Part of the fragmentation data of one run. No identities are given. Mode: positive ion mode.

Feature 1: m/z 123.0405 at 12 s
56.9657:27 58.9986:2 70.0134:17 79.0186:100 82.0145:19 86.9934:2 88.0238:49 95.0498:2 97.0290:2 100.0248:62 105.0039:3 118.0352:25

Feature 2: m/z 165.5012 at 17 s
61.0116:4 62.0194:51 79.0220:89 105.9810:4 114.9865:74 116.9097:3 123.9917:100 134.9199:22 144.9880:34 150.9512:35 152.9305:6 153.9382:2 153.9936:2

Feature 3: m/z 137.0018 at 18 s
76.9989:7 86.0043:25 95.0095:10 97.9952:2 107.0004:22 107.9901:2 108.9950:3 116.0056:100 125.0107:14

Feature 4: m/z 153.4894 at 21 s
61.0116:27 62.0194:2 62.9908:4 63.9986:9 71.9301:3 72.9379:3 78.0141:6 79.0220:100 101.0136:2 105.9175:2 114.9865:3 120.9406:3 123.0084:3 123.9916:6 134.9199:3 135.9276:2 150.9512:38

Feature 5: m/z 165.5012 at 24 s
61.0116:4 62.0194:56 79.0220:87 90.9482:2 105.9807:5 114.9865:93 116.9095:4 123.9917:100 134.9199:22 144.9879:36 150.9512:34 152.9304:7 153.9935:2

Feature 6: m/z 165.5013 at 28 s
61.0116:4 62.0194:56 79.0220:86 105.9809:4 114.9865:85 116.9095:2 123.9917:100 134.9199:21 144.9879:39 149.9433:2 150.9512:35 152.9305:7 153.9930:2

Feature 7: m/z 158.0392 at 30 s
63.9987:4 79.0220:100 80.0213:23 80.0254:68 107.0004:5 116.0056:18 125.0107:2

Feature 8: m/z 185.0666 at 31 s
61.0116:4 62.0194:4 62.9908:5 65.0064:64 78.0142:13 79.0220:17 107.0529:100 114.9865:2 115.9846:3 123.9916:2 124.9917:12 145.9868:6 152.9514:2 153.9593:8 154.9934:6 168.9620:2 170.9619:3

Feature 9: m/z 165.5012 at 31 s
61.0116:5 62.0194:63 63.9986:2 72.9379:2 79.0220:94 90.9483:3 105.9809:7 114.9865:94 116.9096:3 123.9917:100 134.9199:26 144.9879:37 150.9511:39 152.9304:9 153.9386:2 153.9931:2

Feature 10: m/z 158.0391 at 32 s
63.9986:4 79.0220:100 80.0213:22 80.0254:66 107.0003:4 116.0056:17

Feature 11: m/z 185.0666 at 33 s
62.0193:2 62.9908:3 65.0065:27 78.0142:8 79.0220:12 107.0529:100 124.9916:6 145.9870:3 153.9594:4 154.9933:3

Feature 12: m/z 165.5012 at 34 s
61.0115:4 62.0194:58 72.9378:3 79.0219:87 90.9483:3 105.9809:5 114.9865:81 116.9094:3 123.9916:100 134.9198:23 144.9879:34 150.9511:36 152.9303:8 153.9380:2

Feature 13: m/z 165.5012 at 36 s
61.0116:4 62.0194:58 72.9379:2 79.0220:89 90.9482:2 105.9811:5 114.9865:91 116.9096:4 123.9917:100 134.9199:22 144.9879:35 149.9435:2 150.9512:37 152.9305:8 153.9385:2

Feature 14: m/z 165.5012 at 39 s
61.0116:5 62.0194:61 72.9379:2 79.0220:91 105.9811:5 114.9865:89 116.9093:4 123.9917:100 134.9199:26 144.9879:34 150.9511:38 152.9304:8 153.9388:2

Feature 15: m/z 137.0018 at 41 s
76.9990:8 86.0043:26 95.0094:10 107.0004:31 108.9952:3 116.0056:100 125.0109:10

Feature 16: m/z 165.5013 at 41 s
61.0116:5 62.0194:65 72.9380:2 79.0220:99 90.9481:2 105.9808:6 114.9865:94 116.9094:3 123.9917:100 134.9199:26 144.9879:39 149.9433:2 150.9512:40 152.9304:9 153.9387:2

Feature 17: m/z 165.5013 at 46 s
61.0116:5 62.0194:57 72.9377:2 79.0220:88 90.9482:2 105.9807:4 114.9865:80 116.9095:3 123.9917:100 134.9198:23 144.9879:38 149.9439:2 150.9512:35 152.9304:8 153.9384:2 153.9930:2

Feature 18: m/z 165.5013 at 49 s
61.0116:6 62.0194:59 79.0220:93 90.9482:2 105.9811:5 114.9865:82 116.9095:3 123.9917:100 134.9199:23 144.9879:37 150.9512:40 152.9305:8 153.9384:2

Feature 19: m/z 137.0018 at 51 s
76.9989:10 79.0220:2 86.0043:27 95.0094:9 107.0005:27 108.9950:3 116.0056:100 125.0108:10

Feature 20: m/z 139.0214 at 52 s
56.9656:4 76.9990:7 79.0220:15 86.0042:26 95.0094:9 97.9950:3 107.0004:29 108.9959:3 116.0056:100 125.0108:10

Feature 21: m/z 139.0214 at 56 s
56.9657:3 76.9989:8 79.0220:12 86.0042:26 95.0094:8 97.9951:3 107.0004:29 108.9955:3 116.0056:100 125.0108:11

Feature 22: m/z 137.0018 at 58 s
76.9990:7 79.0218:2 86.0043:30 95.0096:10 97.9952:3 107.0003:22 116.0056:100 125.0107:14

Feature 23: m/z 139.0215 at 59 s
56.9657:4 76.9989:7 79.0220:9 86.0042:22 95.0094:10 97.9948:2 107.0004:22 108.9948:2 116.0056:100 125.0108:11

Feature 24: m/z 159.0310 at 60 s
63.9986:3 65.9944:2 79.0220:100 81.0177:93 107.0003:2 116.0056:12 117.0031:4

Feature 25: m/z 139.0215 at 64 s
56.9657:4 76.9989:7 79.0219:8 86.0042:24 95.0094:11 107.0004:24 108.9955:3 116.0056:100 125.0108:15

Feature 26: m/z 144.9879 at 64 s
61.0114:5 62.0194:100 62.9298:3 63.9986:3 71.9300:2 72.9380:4 79.0219:85 100.0759:2 100.1124:10 104.0167:3 105.9810:3 114.9864:82 116.9096:5 121.9665:26 122.0195:23 123.9916:88 134.9197:48 135.9273:2

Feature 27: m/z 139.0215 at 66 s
56.9657:4 76.9989:7 79.0219:8 86.0042:24 95.0094:9 97.9950:2 107.0003:27 116.0055:100 120.0016:2 125.0107:10

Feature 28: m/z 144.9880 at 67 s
60.0816:2 61.0114:11 62.0194:100 63.9986:5 72.9380:4 79.0220:94 90.9485:3 100.1129:17 103.9559:2 104.0093:2 104.0166:4 105.9815:3 109.0966:3 114.9865:71 116.9097:5 121.9664:38 122.0195:32 123.9917:89 134.9200:43

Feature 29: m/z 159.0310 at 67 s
55.9353:2 63.9987:2 65.9944:2 79.0220:100 81.0177:96 107.0002:4 116.0056:19 117.0033:5 125.0107:3

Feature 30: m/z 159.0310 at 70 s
63.9986:3 65.9944:3 79.0220:100 81.0177:95 107.0004:5 116.0056:22 117.0032:5 118.0020:2 125.0107:3 128.9509:2

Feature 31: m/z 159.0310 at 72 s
55.9353:2 63.9987:3 65.9944:3 79.0220:100 80.0253:2 81.0177:98 86.0042:2 107.0003:7 116.0056:32 117.0032:6 125.0106:3 128.9510:3

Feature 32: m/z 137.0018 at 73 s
76.9990:9 86.0042:31 95.0094:15 97.9945:3 107.0004:20 116.0056:100 125.0110:13

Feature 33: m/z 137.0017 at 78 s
76.9990:8 86.0042:27 95.0094:11 107.0003:16 116.0055:100 125.0107:13

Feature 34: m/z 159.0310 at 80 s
55.9354:3 63.9987:3 65.9944:3 79.0220:100 81.0177:97 86.0042:3 107.0003:10 116.0056:43 117.0032:5 118.0017:2 125.0107:5 128.9511:3

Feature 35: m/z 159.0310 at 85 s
55.9353:4 63.9987:3 65.9944:3 79.0220:100 81.0177:99 86.0042:4 107.0003:13 116.0055:57 117.0032:7 118.0018:3 125.0107:6 128.9509:4

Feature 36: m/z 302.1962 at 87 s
55.9355:5 61.0115:5 62.0194:92 71.9302:11 72.9379:7 87.9070:3 89.9403:3 90.9482:5 105.9175:4 117.9172:3 118.9250:5 127.0755:3 133.9484:4 134.9200:5 134.9560:4 151.9588:7 161.9434:13 178.9461:3 179.9537:11 223.9436:100 241.9540:14 302.1960:3

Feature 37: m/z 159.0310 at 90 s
55.9353:4 63.9985:3 65.9944:2 79.0219:100 81.0177:98 86.0042:4 107.0003:13 116.0055:52 117.0033:6 125.0106:7 128.9507:5 135.9452:3 146.9614:3

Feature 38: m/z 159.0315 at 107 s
55.9355:16 63.9988:3 65.9945:3 72.9380:3 76.9990:3 79.0221:100 81.0179:97 86.0044:8 88.9691:3 90.9485:4 107.0006:26 107.9509:2 116.0058:91 117.0034:6 125.0111:9 128.9512:15 131.0860:2 135.9456:7 146.9617:9 153.9563:5

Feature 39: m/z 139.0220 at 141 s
56.9657:28 76.9988:6 79.0219:7 86.0042:19 95.0093:8 107.0003:29 113.9639:3 116.0055:100 120.0019:2 125.0107:10

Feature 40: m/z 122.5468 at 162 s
56.9654:29 70.0130:17 79.0182:100 81.0173:11 88.0233:43

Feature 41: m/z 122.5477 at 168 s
56.9658:27 70.0135:17 79.0187:100 81.0178:10 88.0239:41

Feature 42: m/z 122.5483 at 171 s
56.9661:27 70.0138:18 79.0191:100 81.0183:13 88.0244:43

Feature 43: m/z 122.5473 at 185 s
56.9659:28 70.0136:17 79.0189:100 81.0180:12 88.0241:43

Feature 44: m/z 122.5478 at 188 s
56.9658:28 70.0135:18 79.0187:100 81.0178:12 88.0239:45

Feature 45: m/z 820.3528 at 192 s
107.0494:100 133.0647:21 147.0804:5 149.0233:3 153.0542:15 157.0647:4 159.0438:5 165.0549:4 177.0545:10 179.0701:18 185.0595:4 185.0958:10 191.0701:4 203.0693:5 205.0860:9 217.0855:25 219.1017:4 323.1273:32 325.1426:46 341.1382:5 343.1159:6 489.1891:8

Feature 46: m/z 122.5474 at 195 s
56.9657:28 70.0133:18 79.0185:100 81.0177:12 88.0237:42

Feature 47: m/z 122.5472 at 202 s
56.9656:28 70.0132:17 79.0184:100 81.0175:11 88.0235:42

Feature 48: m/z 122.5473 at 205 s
56.9657:26 70.0133:18 79.0185:100 81.0176:14 88.0237:42

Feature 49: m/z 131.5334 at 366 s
78.9993:4 88.0048:100 97.0099:60 100.0146:2 106.0151:3 111.0204:6 115.9642:14 116.9721:5

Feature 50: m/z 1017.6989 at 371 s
105.9753:3 240.0692:3 245.1508:5 255.9049:3 270.2578:3 329.2080:5 382.2587:11 382.3037:10 787.2165:3 787.3657:3 1017.6966:100

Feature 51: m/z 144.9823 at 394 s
62.9300:19 72.0816:3 100.1126:66 103.9558:4 121.9664:100 144.9821:9

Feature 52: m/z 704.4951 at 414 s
53.9389:4 90.0829:6 117.0545:6 127.0393:7 141.0550:12 230.0012:5 382.2049:8 382.2438:21 382.2858:13 564.5286:6 578.4176:6 641.4155:7 704.4929:100

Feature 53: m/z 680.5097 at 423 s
145.0285:23 177.0548:100 382.2435:5 382.2866:6 617.4438:26

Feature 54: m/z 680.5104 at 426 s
81.0706:6 92.0086:7 145.0290:13 177.0550:100 221.9604:7 617.4421:31 656.7166:8

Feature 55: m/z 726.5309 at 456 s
71.0864:3 81.0705:3 91.0550:3 95.0864:4 107.0859:2 109.1015:3 119.0859:100 121.1019:2 161.1323:3 254.1938:2 269.0359:2 272.7296:2 282.8888:2 284.8383:2 359.1230:2 369.2125:2 397.3821:14 483.0811:3 489.4303:2 681.4703:13 726.5256:9

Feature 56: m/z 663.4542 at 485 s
57.0709:20 147.1170:3 251.0470:4 327.0781:43 383.1408:45 439.2038:50 495.2664:100 551.3287:29 607.3911:40 663.4537:52

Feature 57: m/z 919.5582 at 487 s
68.8803:3 147.0355:3 167.9081:4 171.1802:4 382.2175:12 382.2616:15 475.2122:7 497.0290:4 497.8646:4 503.2477:5 519.2383:6 531.2360:8 537.2489:7 559.2310:5 591.2267:19 608.2609:5 623.2498:29 641.2586:23 886.5496:9 901.5399:20 919.5555:100

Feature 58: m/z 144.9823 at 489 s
62.9300:17 103.9559:4 121.9665:100 144.9824:11

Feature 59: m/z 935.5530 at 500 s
420.2340:9 433.2410:7 452.2237:6 461.2353:7 465.2292:11 491.2049:4 503.2460:36 504.2477:12 521.2565:6 534.2725:11 551.2656:9 563.2330:7 565.2496:6 579.2625:19 591.2606:6 607.2573:6 623.2563:9 657.2519:4 869.5644:9 902.5565:25 917.5546:6 935.5535:100

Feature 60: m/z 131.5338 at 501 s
74.0973:3 78.9996:5 88.0050:100 97.0102:63 100.0149:3 106.0154:3 111.0207:6 115.9645:14 116.9723:5

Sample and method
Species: Globba schomburgkii
MS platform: Q Exactive
Extract: ethyl acetate (100%)
Material: leaves
Method: Q Exactive, reverse phase C18, ESI positive
Study: sdiv ecometabolomics toydataset
Tags: ecometabolomics
